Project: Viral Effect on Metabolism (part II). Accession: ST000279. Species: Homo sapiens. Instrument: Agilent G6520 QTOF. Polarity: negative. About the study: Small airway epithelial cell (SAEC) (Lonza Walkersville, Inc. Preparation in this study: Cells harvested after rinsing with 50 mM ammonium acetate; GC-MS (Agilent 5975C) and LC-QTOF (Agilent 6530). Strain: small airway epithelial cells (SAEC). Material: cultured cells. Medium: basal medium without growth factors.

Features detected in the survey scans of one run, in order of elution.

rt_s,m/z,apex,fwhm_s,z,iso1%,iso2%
1312,365.236,1.2e3,23,-,-,-
1314,249.023,2.2e3,16,-,-,-
1314,380.902,1.2e3,26,-,-,-
1315,248.971,1.4e3,148,-,-,-
1316,167.023,1.2e3,8,-,-,-
1316,198.959,1.2e3,11,-,-,-
1317,312.987,1.5e3,32,-,-,-
1317,325.022,1.2e3,23,-,-,-
1317,275.105,1.2e3,32,-,-,-
1317,271.079,1.1e3,9,-,-,-
1318,254.906,1.1e3,19,-,-,-
1319,423.274,1.3e3,39,-,-,-
1322,609.352,1.2e3,39,-,-,-
1322,188.938,1.1e3,13,-,-,-
1324,263.039,1.3e3,37,-,-,-
1324,176.979,1.2e3,26,-,-,-
1324,583.346,1.1e3,9,-,-,-
1324,253.217,1.1e3,37,-,-,-
1326,293.890,1.3e3,68,-,-,-
1327,435.285,1.8e3,63,-,-,-
1328,271.028,1.9e3,31,-,-,-
1328,196.904,1.2e3,31,-,-,-
1330,174.061,1.4e3,11,-,-,-
1330,312.989,1.3e3,14,-,-,-
1331,288.914,1.4e3,19,-,-,-
1331,461.282,1.3e3,21,-,-,-
1331,475.295,1.1e3,29,-,-,-
1333,249.024,2.4e3,46,-,-,-
1335,264.952,1.5e3,13,-,-,-
1335,196.994,1.5e3,59,-,-,-
1336,414.872,1.4e3,46,-,-,-
1339,176.930,2.3e3,33,-,-,-
1340,432.264,1.5e3,152,-,-,-
1341,176.976,1.1e3,13,-,-,-
1344,391.250,1.2e3,53,-,-,-
1345,216.919,1.2e3,57,-,-,-
1347,489.286,1.1e3,9,-,-,-
1348,263.040,1.3e3,15,-,-,-
1349,461.289,1.2e3,37,-,-,-
1350,271.081,1.3e3,19,-,-,-
1354,114.926,1.4e3,95,-,-,-
1355,473.280,1.6e3,35,-,-,-
1355,434.968,1.3e3,14,-,-,-
1358,288.911,1.6e3,21,-,-,-
1358,325.023,1.2e3,30,-,-,-
1358,286.047,1.1e3,28,-,-,-
1359,294.890,1.4e3,70,-,-,-
1360,198.956,1.6e3,138,-,-,-
1361,380.902,1.5e3,43,-,-,-
1363,288.910,1.7e3,14,-,-,-
1363,609.351,1.3e3,108,-,-,-
1364,196.996,1.5e3,16,-,-,-
1364,132.997,1.2e3,24,-,-,-
1365,591.337,1.3e3,16,1,61,-
1366,609.355,1.4e3,33,-,-,-
1366,337.234,1.1e3,53,-,-,-
1367,473.275,1.6e3,6,-,-,-
1368,116.998,1.2e3,17,-,-,-
1369,259.919,1.6e3,9,-,-,-
1370,263.037,1.6e3,33,-,-,-
1370,395.866,1.4e3,12,-,-,-
1371,380.899,1.3e3,30,-,-,-
1372,196.992,1.2e3,29,-,-,-
1374,249.025,2.4e3,40,-,-,-
1374,255.025,1.4e3,86,-,-,-
1375,254.905,1.5e3,72,-,-,-
1376,204.913,1.3e3,73,-,-,-
1376,423.275,1.2e3,145,-,-,-
1377,196.903,1.2e3,6,-,-,-
1379,330.995,1.3e3,15,-,-,-
1380,408.281,2.3e3,127,-,-,-
1381,463.291,1.1e3,10,-,-,-
1382,312.984,1.5e3,7,-,-,-
1383,435.285,1.7e3,34,-,-,-
1383,191.020,1.2e3,155,-,-,-
1383,271.080,1.1e3,39,-,-,-
1385,605.996,1.1e3,228,-,-,-
1386,294.890,1.7e3,56,-,-,-
1386,216.921,1.2e3,48,-,-,-
1387,330.995,1.1e3,6,-,-,-
1388,325.019,1.2e3,12,-,-,-
1389,473.275,1.4e3,7,-,-,-
1389,241.217,1.1e3,87,-,-,-
1390,214.913,1.8e3,119,-,-,-
1391,227.200,1.2e3,28,-,-,-
1392,196.903,1.4e3,17,-,-,-
1393,380.902,1.5e3,41,-,-,-
1393,461.288,1.2e3,60,-,-,-
1393,364.238,1.2e3,51,-,-,-
1398,325.025,1.3e3,22,-,-,-
1399,195.939,1.1e3,125,-,-,-
1399,143.107,1.1e3,104,-,-,-
1400,249.024,2.4e3,31,-,-,-
1402,260.919,1.6e3,88,-,-,-
1408,255.025,1.8e3,17,-,-,-
1410,132.936,2.8e3,500,-,-,-
1411,134.972,1.9e3,238,-,-,-
1413,202.053,1.1e3,122,-,-,-
1414,440.871,2.6e3,193,-,-,-
1416,241.217,1.1e3,36,-,-,-
1418,345.013,1.2e3,121,-,-,-
1418,192.069,1.1e3,26,-,-,-
1419,214.915,2.2e3,19,-,-,-
1419,253.071,2.2e3,22,-,-,-
1419,380.900,1.3e3,22,-,-,-
1419,260.916,1.3e3,11,-,-,-
1420,356.994,2.5e3,168,-,-,-
1420,196.910,1.4e3,12,-,-,-
1421,263.038,1.3e3,34,-,-,-
1421,116.998,1.2e3,31,-,-,-
1421,475.297,1.2e3,34,-,-,-
1425,260.919,1.5e3,79,-,-,-
1426,476.333,1.5e3,85,-,-,-
1428,196.904,1.4e3,22,-,-,-
1429,205.054,1.3e3,66,-,-,-
1430,254.905,1.6e3,86,-,-,-
1431,591.336,1.3e3,132,-,-,-
1431,176.978,1.1e3,31,-,-,-
1432,253.069,2.2e3,26,-,-,-
1432,358.879,2.1e3,202,-,-,-
1432,195.034,1.3e3,71,-,-,-
1432,171.138,1.1e3,179,-,-,-
1433,473.279,1.7e3,62,-,-,-
1434,257.924,2.6e3,197,-,-,-
1434,578.814,1.2e3,123,-,-,-
1435,253.218,1.8e3,10,-,-,-
1435,119.135,1.2e3,69,-,-,-
1436,256.236,3.7e3,35,-,-,-
1436,284.267,2.8e3,8,-,-,-
1436,253.216,2.3e3,4,-,-,-
1436,881.025,1.8e3,103,1,28,-
1436,337.236,1.8e3,8,-,-,-
1436,227.201,1.8e3,14,-,-,-
1436,1062.017,1.7e3,10,-,-,-
1436,281.249,1.7e3,4,-,-,-
1436,325.184,1.5e3,4,-,-,-
1436,908.053,1.1e3,151,-,-,-
1437,210.919,3.9e3,222,-,-,-
1437,297.028,1.3e3,86,-,-,-
1438,132.997,1.3e3,127,-,-,-
1442,414.873,2.2e3,135,-,-,-
1443,193.054,3.0e3,428,-,-,-
1443,395.867,1.9e3,124,-,-,-
1445,98.952,1.9e3,193,-,-,-
1445,192.070,1.3e3,11,-,-,-
1445,94.981,1.1e3,180,-,-,-
1445,168.966,1.1e3,28,-,-,-
1446,192.903,2.6e3,231,-,-,-
1446,196.910,1.4e3,17,-,-,-
1446,304.170,1.3e3,48,-,-,-
1446,432.264,1.2e3,60,-,-,-
1446,215.036,1.1e3,117,-,-,-
1448,270.881,2.0e3,213,-,-,-
1449,198.955,1.4e3,42,-,-,-
1450,121.130,1.4e3,73,-,-,-
1451,318.887,1.5e3,162,-,-,-
1451,255.023,1.4e3,50,-,-,-
1451,609.348,1.2e3,11,-,-,-
1451,450.311,1.1e3,42,-,-,-
1452,196.904,1.3e3,17,-,-,-
1453,249.022,2.2e3,11,-,-,-
1453,176.976,1.3e3,29,-,-,-
1453,461.290,1.1e3,49,-,-,-
1454,195.036,1.2e3,11,-,-,-
1455,957.970,1.2e3,9,-,-,-
1456,474.841,3.9e3,136,-,-,-
1458,174.059,2.2e3,199,-,-,-
1459,439.874,1.2e3,150,-,-,-
1460,312.900,1.2e3,112,-,-,-
1461,294.888,2.2e3,10,-,-,-
1461,380.904,1.6e3,71,-,-,-
1461,271.082,1.2e3,8,-,-,-
1462,456.830,1.8e3,123,-,-,-
1462,473.844,1.2e3,121,-,-,-
1463,434.970,1.6e3,146,-,-,-
1463,476.839,1.4e3,92,-,-,-
1463,984.000,1.2e3,26,-,-,-
1465,314.879,1.1e3,14,-,-,-
1466,233.924,3.7e3,166,-,-,-
1466,518.848,1.6e3,152,-,-,-
1467,186.975,3.4e3,206,-,-,-
1469,196.994,1.8e3,115,-,-,-
1469,354.855,1.2e3,94,-,-,-
1469,276.223,1.1e3,44,-,-,-
1470,247.056,3.9e3,78,-,-,-
1470,609.346,1.1e3,9,-,-,-
1470,254.021,1.1e3,20,-,-,-
1472,459.311,1.7e3,38,-,-,-
1472,380.900,1.3e3,20,-,-,-
1473,249.025,2.9e3,59,-,-,-
1473,263.039,1.7e3,62,-,-,-
1474,582.368,1.1e3,51,-,-,-
1475,364.888,1.6e3,71,-,-,-
1475,227.202,1.1e3,57,-,-,-
1476,435.285,1.5e3,65,-,-,-
1476,275.105,1.3e3,68,-,-,-
1478,338.896,3.3e3,168,-,-,-
1478,473.278,1.5e3,41,-,-,-
1478,216.919,1.2e3,42,-,-,-
1479,196.905,1.6e3,22,-,-,-
1480,214.913,2.1e3,90,-,-,-
1480,398.862,2.0e3,129,-,-,-
1481,284.267,1.8e3,38,-,-,-
1482,176.930,2.6e3,137,-,-,-
1482,253.070,2.2e3,47,-,-,-
1482,312.903,1.4e3,17,-,-,-
1482,780.028,1.3e3,247,-,-,-
1482,325.022,1.2e3,18,-,-,-
1483,288.911,2.0e3,100,-,-,-
1483,412.824,1.5e3,110,-,-,-
1484,534.808,2.1e3,84,-,-,-
1484,476.331,1.1e3,10,-,-,-
1485,208.935,3.9e3,189,-,-,-
1485,397.864,2.5e3,141,-,-,-
1487,168.964,1.6e3,116,-,-,-
1487,215.035,1.3e3,30,-,-,-
1488,352.857,2.6e3,143,-,-,-
1488,248.974,1.3e3,7,-,-,-
1489,312.987,2.3e3,172,-,-,-
1489,345.013,1.5e3,70,-,-,-
1489,380.899,1.3e3,18,-,-,-
1489,415.871,1.1e3,27,-,-,-
1491,294.890,2.1e3,76,-,-,-
1491,157.123,1.7e3,35,-,-,-
1492,234.923,3.2e3,193,-,-,-
1492,192.069,1.4e3,47,-,-,-
1493,330.997,1.7e3,111,-,-,-
1494,137.936,2.2e3,79,-,-,-
1494,214.913,2.1e3,12,-,-,-
1494,475.840,1.6e3,128,-,-,-
1494,609.350,1.2e3,31,-,-,-
1495,134.973,2.0e3,17,-,-,-
1495,195.032,1.4e3,5,-,-,-
1495,176.977,1.1e3,8,-,-,-
1496,370.867,2.4e3,122,-,-,-
1496,249.022,2.3e3,6,-,-,-
1496,254.906,1.6e3,23,-,-,-
1497,196.908,1.4e3,4,-,-,-
1497,476.335,1.3e3,15,-,-,-
1497,983.995,1.2e3,17,-,-,-
1498,391.245,1.2e3,30,-,-,-
1502,132.945,2.2e3,6,-,-,-
1502,318.906,1.1e3,6,-,-,-
1503,581.396,2.4e3,6,1,46,-
1503,357.013,2.1e3,6,-,-,-
1503,174.070,2.0e3,6,-,-,-
1503,414.895,2.0e3,6,-,-,-
1503,98.959,1.4e3,6,-,-,-
1503,205.067,1.2e3,5,-,-,-
1503,176.988,1.2e3,4,-,-,-
1504,208.947,3.8e3,6,-,-,-
1504,449.312,1.8e3,6,-,-,-
1504,398.884,1.7e3,6,-,-,-
1504,306.092,1.7e3,6,-,-,-
1504,534.834,1.6e3,6,-,-,-
1504,198.966,1.5e3,5,-,-,-
1504,121.138,1.3e3,5,-,-,-
1504,114.933,1.2e3,6,-,-,-
1504,439.897,1.1e3,6,-,-,-
1505,335.921,3.9e3,6,-,-,-
1505,77.046,3.7e3,6,-,-,-
1505,193.066,3.4e3,6,-,-,-
1505,249.039,2.7e3,6,-,-,-
1505,59.019,2.2e3,6,-,-,-
1505,253.085,2.1e3,6,-,-,-
1505,331.016,1.9e3,6,1,24,-
1505,607.413,1.9e3,6,-,-,-
1505,325.042,1.3e3,6,-,-,-
1505,248.987,1.2e3,6,-,-,-
1505,473.871,1.1e3,6,-,-,-
1505,364.908,1.1e3,6,-,-,-
1506,352.876,2.4e3,6,-,-,-
1506,288.927,2.0e3,6,-,-,-
1506,412.847,1.6e3,6,-,-,-
1506,312.917,1.2e3,6,-,-,-
1509,414.872,2.4e3,87,-,-,-
1509,440.871,2.1e3,30,-,-,-
1509,198.956,1.3e3,19,-,-,-
1510,208.935,3.9e3,88,-,-,-
1510,337.898,3.9e3,92,-,-,-
1510,345.015,1.6e3,11,-,-,-
1512,255.022,1.4e3,21,-,-,-
1512,380.902,1.4e3,63,-,-,-
1512,461.286,1.2e3,9,-,-,-
1514,780.028,1.2e3,109,-,-,-
1515,370.868,2.8e3,88,-,-,-
1515,196.994,1.6e3,10,-,-,-
1515,473.844,1.2e3,56,-,-,-
1515,157.125,1.2e3,7,-,-,-
1517,288.911,1.9e3,17,-,-,-
1517,578.814,1.1e3,81,-,-,-
1518,358.880,1.9e3,95,-,-,-
1518,116.999,1.3e3,12,-,-,-
1519,134.973,2.0e3,111,-,-,-
1521,294.890,2.4e3,95,-,-,-
1521,398.862,2.0e3,85,1,25,-
1521,132.997,1.2e3,49,-,-,-
1522,196.997,1.4e3,13,-,-,-
1522,155.060,1.3e3,38,-,-,-
1522,364.891,1.3e3,25,-,-,-
1523,275.105,1.6e3,23,-,-,-
1523,518.847,1.4e3,86,1,48,-
1523,215.036,1.1e3,51,-,-,-
1524,456.830,1.9e3,82,1,42,38
1524,412.824,1.8e3,85,-,-,-
1524,439.875,1.2e3,48,-,-,-
1525,448.986,1.1e3,37,-,-,-
1526,176.930,2.7e3,103,-,-,-
1527,270.881,2.0e3,101,-,-,-
1527,435.284,1.5e3,53,-,-,-
1527,254.022,1.2e3,17,-,-,-
1529,306.076,2.1e3,86,-,-,-
1529,473.277,1.2e3,11,-,-,-
1530,253.069,2.5e3,20,-,-,-
1530,434.970,1.6e3,92,1,31,-
1531,249.023,2.5e3,25,-,-,-
1532,318.261,1.2e3,60,-,-,-
1533,205.054,1.1e3,51,-,-,-
1535,98.952,1.8e3,116,-,-,-
1535,196.908,1.4e3,14,-,-,-
1535,473.282,1.3e3,11,-,-,-
1537,341.019,1.2e3,12,-,-,-
1538,476.839,1.3e3,83,-,-,-
1539,255.023,1.2e3,8,-,-,-
1539,535.806,1.1e3,41,-,-,-
1540,196.904,1.3e3,15,-,-,-
1541,132.936,2.7e3,116,-,-,-
1541,116.998,1.1e3,7,-,-,-
1542,312.900,1.4e3,44,-,-,-
1544,195.034,1.3e3,43,-,-,-
1544,297.029,1.1e3,102,-,-,-
1545,263.039,1.4e3,48,-,-,-
1545,94.981,1.2e3,57,-,-,-
1546,397.864,2.4e3,85,-,-,-
1546,288.911,2.1e3,46,-,-,-
1546,473.273,1.3e3,13,-,-,-
1546,254.024,1.1e3,6,-,-,-
1547,138.940,2.6e3,88,-,-,-
1547,311.901,1.3e3,41,-,-,-
1547,475.300,1.1e3,46,-,-,-
1547,204.913,1.1e3,79,-,-,-
1547,287.911,1.1e3,70,-,-,-
1548,338.896,3.1e3,91,1,21,-
1548,198.955,1.4e3,24,-,-,-
1548,390.964,1.1e3,47,-,-,-
1549,255.021,1.5e3,18,-,-,-
1550,77.040,3.8e3,96,-,-,-
1550,255.027,1.3e3,10,-,-,-
1552,260.919,1.7e3,92,-,-,-
1553,274.881,2.6e3,90,-,-,-
1553,318.888,1.6e3,92,-,-,-
1554,260.917,1.5e3,13,-,-,-
1554,450.310,1.2e3,26,-,-,-
1557,116.998,1.2e3,13,-,-,-
1558,311.898,1.1e3,11,-,-,-
1560,286.046,1.3e3,25,-,-,-
1561,234.923,3.7e3,104,-,-,-
1561,325.021,1.7e3,55,-,-,-
1562,198.955,1.7e3,39,-,-,-
1562,534.807,1.7e3,81,-,-,-
1563,210.920,3.6e3,105,-,-,-
1563,196.903,1.7e3,23,-,-,-
1563,312.902,1.2e3,15,-,-,-
1564,254.907,1.4e3,13,-,-,-
1564,434.974,1.2e3,9,-,-,-
1567,609.346,1.3e3,16,-,-,-
1568,271.079,1.4e3,68,-,-,-
1568,354.855,1.3e3,34,-,-,-
1568,1062.019,1.2e3,131,-,-,-
1568,430.833,1.1e3,86,-,-,-
1569,352.857,2.9e3,89,-,-,-
1570,257.925,2.6e3,97,-,-,-
1570,390.966,1.1e3,58,-,-,-
1572,192.903,2.4e3,114,-,-,-
1573,196.907,1.8e3,9,-,-,-
1573,121.130,1.2e3,100,-,-,-
1574,440.871,2.1e3,61,-,-,-
1574,337.234,1.1e3,25,1,32,-
1576,475.841,1.5e3,83,-,-,-
1577,259.921,1.9e3,99,-,-,-
1578,195.035,1.4e3,41,-,-,-
1580,293.891,2.7e3,94,-,-,-
1580,395.867,1.9e3,84,-,-,-
1580,605.997,1.1e3,105,-,-,-
1581,253.070,2.5e3,17,1,19,-
1581,311.902,1.4e3,50,-,-,-
1581,307.015,1.1e3,20,-,-,-
1582,439.875,1.3e3,37,-,-,-
1582,312.899,1.2e3,40,-,-,-
1583,364.889,1.5e3,65,-,-,-
1584,356.994,2.3e3,94,-,-,-
1585,214.914,2.7e3,101,-,-,-
1586,196.907,1.7e3,9,-,-,-
1587,254.909,1.4e3,8,-,-,-
1590,781.470,1.2e3,46,-,-,-
1591,114.926,1.3e3,101,-,-,-
1591,783.439,1.1e3,31,-,-,-
1591,171.138,1.1e3,34,-,-,-
1592,186.975,3.7e3,126,-,-,-
1593,254.022,1.4e3,15,-,-,-
